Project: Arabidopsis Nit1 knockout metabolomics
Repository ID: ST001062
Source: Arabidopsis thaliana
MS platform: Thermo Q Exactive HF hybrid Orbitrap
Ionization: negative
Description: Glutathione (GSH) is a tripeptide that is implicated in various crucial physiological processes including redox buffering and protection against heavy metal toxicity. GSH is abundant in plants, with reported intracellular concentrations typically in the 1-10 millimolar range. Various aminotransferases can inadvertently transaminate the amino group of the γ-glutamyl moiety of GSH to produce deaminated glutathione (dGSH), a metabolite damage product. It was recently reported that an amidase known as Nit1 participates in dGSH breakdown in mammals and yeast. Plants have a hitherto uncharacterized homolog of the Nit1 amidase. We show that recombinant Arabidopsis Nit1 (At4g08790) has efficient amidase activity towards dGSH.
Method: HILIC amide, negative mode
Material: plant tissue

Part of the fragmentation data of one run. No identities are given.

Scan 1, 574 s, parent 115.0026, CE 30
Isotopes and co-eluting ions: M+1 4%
{"mz_array": [71.0125, 115.0030, 56.0048, 104.1081],
 "intensity_array": [1000, 87, 43, 41]}

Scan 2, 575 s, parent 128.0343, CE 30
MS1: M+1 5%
{"mz_array": [128.0343, 60.7213],
 "intensity_array": [1000, 13]}

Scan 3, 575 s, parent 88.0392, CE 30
{"mz_array": [88.0393],
 "intensity_array": [1000]}

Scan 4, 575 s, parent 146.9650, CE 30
{"mz_array": [61.9871, 87.0075, 85.0281],
 "intensity_array": [1000, 98, 71]}

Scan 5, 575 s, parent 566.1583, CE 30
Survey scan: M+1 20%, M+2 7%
{"mz_array": [61.9870],
 "intensity_array": [1000]}

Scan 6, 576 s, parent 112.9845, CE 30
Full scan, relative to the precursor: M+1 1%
{"mz_array": [95.0503, 97.1271],
 "intensity_array": [1000, 959]}

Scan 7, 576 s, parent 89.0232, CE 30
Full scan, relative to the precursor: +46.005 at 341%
{"mz_array": [89.0232],
 "intensity_array": [1000]}

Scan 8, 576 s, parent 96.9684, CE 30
{"mz_array": [78.9578, 96.9681],
 "intensity_array": [1000, 145]}

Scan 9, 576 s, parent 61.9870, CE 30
{"mz_array": [61.9870],
 "intensity_array": [1000]}

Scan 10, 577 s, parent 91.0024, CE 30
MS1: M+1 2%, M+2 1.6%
{"mz_array": [53.6591, 52.7991],
 "intensity_array": [1000, 1000]}

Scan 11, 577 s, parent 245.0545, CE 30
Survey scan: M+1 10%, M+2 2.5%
{"mz_array": [61.9870, 216.0783],
 "intensity_array": [1000, 77]}

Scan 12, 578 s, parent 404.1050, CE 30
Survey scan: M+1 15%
{"mz_array": [61.9870],
 "intensity_array": [1000]}

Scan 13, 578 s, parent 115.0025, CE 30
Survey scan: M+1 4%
{"mz_array": [71.0126, 115.0022, 110.1916, 60.1967],
 "intensity_array": [1000, 146, 35, 30]}

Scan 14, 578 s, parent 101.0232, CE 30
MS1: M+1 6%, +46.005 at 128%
{"mz_array": [73.0285, 101.0236, 59.0124, 86.9249],
 "intensity_array": [1000, 758, 703, 173]}

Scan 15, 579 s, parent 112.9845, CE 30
{"mz_array": [51.2681, 55.5688],
 "intensity_array": [1000, 840]}

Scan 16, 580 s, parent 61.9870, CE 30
{"mz_array": [61.9870],
 "intensity_array": [1000]}

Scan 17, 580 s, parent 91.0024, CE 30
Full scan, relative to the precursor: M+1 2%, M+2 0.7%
{"mz_array": [84.3593, 71.7089, 51.6982, 81.9365],
 "intensity_array": [1000, 855, 775, 772]}

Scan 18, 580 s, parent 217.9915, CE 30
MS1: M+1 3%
{"mz_array": [133.0133, 115.0026, 71.0126],
 "intensity_array": [1000, 183, 37]}

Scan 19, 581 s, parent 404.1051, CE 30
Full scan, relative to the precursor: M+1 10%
{"mz_array": [61.9871, 214.7635],
 "intensity_array": [1000, 76]}

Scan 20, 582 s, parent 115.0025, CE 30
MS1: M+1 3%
{"mz_array": [71.0125, 115.0024, 110.0647, 95.8674, 67.0114],
 "intensity_array": [1000, 71, 42, 40, 39]}

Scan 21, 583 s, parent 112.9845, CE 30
{"mz_array": [68.9942, 54.9594, 108.0763, 56.3316, 69.1917, 52.4446],
 "intensity_array": [1000, 891, 844, 837, 819, 779]}

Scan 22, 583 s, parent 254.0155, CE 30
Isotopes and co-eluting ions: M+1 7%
{"mz_array": [61.9870, 220.8915],
 "intensity_array": [1000, 25]}

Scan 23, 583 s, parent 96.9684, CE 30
{"mz_array": [78.9578, 96.9682, 79.9561],
 "intensity_array": [1000, 177, 33]}

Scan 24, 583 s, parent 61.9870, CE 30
{"mz_array": [61.9870],
 "intensity_array": [1000]}

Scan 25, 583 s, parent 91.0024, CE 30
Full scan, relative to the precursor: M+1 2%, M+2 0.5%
{"mz_array": [56.7490, 71.9834, 72.5189],
 "intensity_array": [1000, 984, 885]}

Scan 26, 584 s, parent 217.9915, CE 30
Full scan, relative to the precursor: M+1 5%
{"mz_array": [133.0132, 115.0026, 171.8841, 71.0127],
 "intensity_array": [1000, 209, 40, 33]}

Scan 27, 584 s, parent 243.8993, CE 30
{"mz_array": [61.9870, 197.9060, 243.8993],
 "intensity_array": [1000, 408, 361]}

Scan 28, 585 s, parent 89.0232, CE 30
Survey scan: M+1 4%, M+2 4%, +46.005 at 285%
{"mz_array": [89.0237, 75.3810, 56.4157, 52.0970, 64.9407, 72.6635, 52.1478],
 "intensity_array": [1000, 153, 153, 150, 144, 139, 129]}

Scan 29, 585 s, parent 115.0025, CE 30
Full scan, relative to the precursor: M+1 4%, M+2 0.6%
{"mz_array": [71.0126, 115.0026, 93.0330, 84.9020],
 "intensity_array": [1000, 170, 40, 36]}

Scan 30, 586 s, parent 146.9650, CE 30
{"mz_array": [61.9870, 87.0076, 85.0283],
 "intensity_array": [1000, 125, 70]}

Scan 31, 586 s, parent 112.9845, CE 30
{"mz_array": [68.9943, 60.1705, 50.6291, 56.1876, 61.2819],
 "intensity_array": [1000, 599, 530, 499, 499]}

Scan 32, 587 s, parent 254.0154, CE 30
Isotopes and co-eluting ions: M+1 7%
{"mz_array": [61.9870, 216.0408],
 "intensity_array": [1000, 90]}

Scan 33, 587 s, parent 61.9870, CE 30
{"mz_array": [61.9870],
 "intensity_array": [1000]}

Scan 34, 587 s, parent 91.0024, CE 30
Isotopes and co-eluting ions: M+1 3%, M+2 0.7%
{"mz_array": [72.0581],
 "intensity_array": [1000]}

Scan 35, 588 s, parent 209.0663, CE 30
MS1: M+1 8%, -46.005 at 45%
{"mz_array": [61.9870, 209.0670, 85.0281, 104.0644],
 "intensity_array": [1000, 772, 455, 364]}

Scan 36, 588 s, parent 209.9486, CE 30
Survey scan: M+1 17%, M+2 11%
{"mz_array": [61.9870, 209.9487, 167.6207, 94.5381],
 "intensity_array": [1000, 799, 22, 21]}

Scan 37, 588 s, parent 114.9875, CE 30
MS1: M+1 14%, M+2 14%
{"mz_array": [102.9876, 86.9926, 70.9977],
 "intensity_array": [1000, 188, 60]}

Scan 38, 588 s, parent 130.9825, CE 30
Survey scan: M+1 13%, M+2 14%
{"mz_array": [102.9874, 107.8724, 116.1069, 67.0018],
 "intensity_array": [1000, 81, 78, 71]}

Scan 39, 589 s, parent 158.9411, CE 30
{"mz_array": [130.9825, 102.9875, 114.9876, 86.9925, 70.9976],
 "intensity_array": [1000, 323, 137, 105, 34]}

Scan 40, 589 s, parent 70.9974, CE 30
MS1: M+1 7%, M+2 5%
{"mz_array": [64.7098],
 "intensity_array": [1000]}

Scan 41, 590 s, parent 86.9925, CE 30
{"mz_array": [74.9927, 73.5543, 78.7177, 80.8073],
 "intensity_array": [1000, 183, 165, 150]}

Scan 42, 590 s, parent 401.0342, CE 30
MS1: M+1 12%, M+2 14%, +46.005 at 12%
{"mz_array": [355.0289, 280.9920, 401.0342, 299.0025, 210.9861, 220.9703, 311.0576, 178.9594, 262.9814, 192.9757],
 "intensity_array": [1000, 375, 91, 56, 43, 35, 34, 33, 31, 27]}

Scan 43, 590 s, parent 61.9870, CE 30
{"mz_array": [61.9870],
 "intensity_array": [1000]}

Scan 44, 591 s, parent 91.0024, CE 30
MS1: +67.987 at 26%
{"mz_array": [70.8850, 65.6836, 80.4958, 66.5770],
 "intensity_array": [1000, 828, 828, 790]}

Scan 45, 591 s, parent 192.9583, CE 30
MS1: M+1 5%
{"mz_array": [61.9870, 164.9632, 192.9581, 148.9687],
 "intensity_array": [1000, 927, 161, 40]}

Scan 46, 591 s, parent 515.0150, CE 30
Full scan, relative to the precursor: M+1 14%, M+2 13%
{"mz_array": [423.0041, 395.0093, 376.9982, 278.9615, 469.0094, 246.9355, 320.9707],
 "intensity_array": [1000, 112, 105, 37, 35, 22, 20]}

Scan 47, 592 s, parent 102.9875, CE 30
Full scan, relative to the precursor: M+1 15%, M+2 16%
{"mz_array": [74.9924, 60.5718, 74.7995, 64.1778, 68.8459],
 "intensity_array": [1000, 127, 102, 99, 93]}

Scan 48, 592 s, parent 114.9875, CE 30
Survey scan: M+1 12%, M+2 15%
{"mz_array": [102.9875, 86.9925, 70.9976, 58.9976],
 "intensity_array": [1000, 216, 68, 21]}

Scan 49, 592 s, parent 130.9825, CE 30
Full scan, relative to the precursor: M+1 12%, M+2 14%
{"mz_array": [102.9877, 98.5798, 99.6977, 58.8950, 54.5879],
 "intensity_array": [1000, 169, 152, 142, 130]}

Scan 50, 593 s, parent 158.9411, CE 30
{"mz_array": [130.9826, 102.9875, 114.9876, 86.9925, 70.9977],
 "intensity_array": [1000, 311, 137, 116, 42]}

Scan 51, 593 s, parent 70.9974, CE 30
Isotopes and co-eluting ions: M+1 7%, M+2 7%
{"mz_array": [71.0127, 69.5412],
 "intensity_array": [1000, 756]}

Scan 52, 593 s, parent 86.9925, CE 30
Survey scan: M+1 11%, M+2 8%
{"mz_array": [74.9928, 61.4429],
 "intensity_array": [1000, 176]}

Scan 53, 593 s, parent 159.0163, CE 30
{"mz_array": [130.9826, 102.9875, 114.9876, 86.9926, 70.9976],
 "intensity_array": [1000, 311, 125, 108, 31]}

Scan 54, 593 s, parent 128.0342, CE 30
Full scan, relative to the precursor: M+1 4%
{"mz_array": [128.0342, 114.0918],
 "intensity_array": [1000, 27]}

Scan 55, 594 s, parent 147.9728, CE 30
{"mz_array": [61.9870, 79.4415, 51.1580, 90.8562],
 "intensity_array": [1000, 175, 166, 163]}

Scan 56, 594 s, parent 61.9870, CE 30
{"mz_array": [61.9870],
 "intensity_array": [1000]}

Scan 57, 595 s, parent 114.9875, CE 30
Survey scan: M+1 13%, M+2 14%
{"mz_array": [102.9875, 86.9926, 70.9977],
 "intensity_array": [1000, 197, 58]}

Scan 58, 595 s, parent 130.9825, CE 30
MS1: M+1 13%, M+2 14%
{"mz_array": [102.9876, 61.3235, 101.4434, 74.6581, 61.7213, 62.3911, 111.3138, 60.1369, 66.5227, 70.6962, 72.7643],
 "intensity_array": [1000, 288, 279, 249, 248, 234, 227, 223, 216, 215, 205]}

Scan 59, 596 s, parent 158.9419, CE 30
{"mz_array": [130.9826, 102.9875, 114.9876, 86.9925, 70.9976],
 "intensity_array": [1000, 323, 131, 112, 34]}

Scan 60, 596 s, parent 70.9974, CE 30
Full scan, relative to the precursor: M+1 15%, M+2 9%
{"mz_array": [50.1476, 54.9116],
 "intensity_array": [1000, 823]}

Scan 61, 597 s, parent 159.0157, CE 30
{"mz_array": [130.9826, 102.9876, 114.9876, 86.9926, 70.9977],
 "intensity_array": [1000, 310, 128, 109, 37]}

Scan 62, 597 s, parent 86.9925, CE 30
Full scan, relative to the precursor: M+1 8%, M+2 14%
{"mz_array": [74.9924, 72.5337, 51.0679],
 "intensity_array": [1000, 710, 654]}

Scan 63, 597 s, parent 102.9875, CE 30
{"mz_array": [56.8316, 86.3647, 64.1613, 76.8109],
 "intensity_array": [1000, 889, 887, 877]}

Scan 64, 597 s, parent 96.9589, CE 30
{"mz_array": [96.9589, 78.9577, 79.9561, 73.1663],
 "intensity_array": [1000, 243, 58, 10]}

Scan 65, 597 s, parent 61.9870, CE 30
{"mz_array": [61.9870],
 "intensity_array": [1000]}

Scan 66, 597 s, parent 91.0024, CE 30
{"mz_array": [81.7074, 60.4896, 83.2898],
 "intensity_array": [1000, 941, 847]}

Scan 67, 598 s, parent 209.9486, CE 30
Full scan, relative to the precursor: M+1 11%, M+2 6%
{"mz_array": [61.9870, 209.9488],
 "intensity_array": [1000, 749]}

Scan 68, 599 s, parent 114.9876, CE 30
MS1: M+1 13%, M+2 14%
{"mz_array": [102.9875, 86.9925, 70.9977],
 "intensity_array": [1000, 133, 37]}

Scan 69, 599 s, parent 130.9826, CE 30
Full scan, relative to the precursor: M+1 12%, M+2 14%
{"mz_array": [77.6360, 50.5070],
 "intensity_array": [1000, 883]}

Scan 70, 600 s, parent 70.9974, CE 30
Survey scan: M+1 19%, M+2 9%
{"mz_array": [59.1871, 65.5353, 60.7147, 50.3885, 56.4654],
 "intensity_array": [1000, 829, 812, 787, 768]}

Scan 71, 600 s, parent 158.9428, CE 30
{"mz_array": [130.9826, 102.9875, 114.9876, 86.9926, 70.9976],
 "intensity_array": [1000, 329, 119, 106, 35]}

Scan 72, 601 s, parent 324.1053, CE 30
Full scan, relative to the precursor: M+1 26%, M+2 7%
{"mz_array": [324.1054, 209.9488, 61.9870, 213.0369, 192.9578, 280.1175, 306.0966, 295.9470, 278.0990, 81.0249, 164.9638, 296.0726],
 "intensity_array": [1000, 351, 53, 38, 28, 12, 12, 12, 9, 8, 7, 7]}

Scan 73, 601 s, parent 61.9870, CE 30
{"mz_array": [61.9870],
 "intensity_array": [1000]}

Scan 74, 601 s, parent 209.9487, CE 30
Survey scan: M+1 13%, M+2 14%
{"mz_array": [61.9870, 209.9488],
 "intensity_array": [1000, 841]}
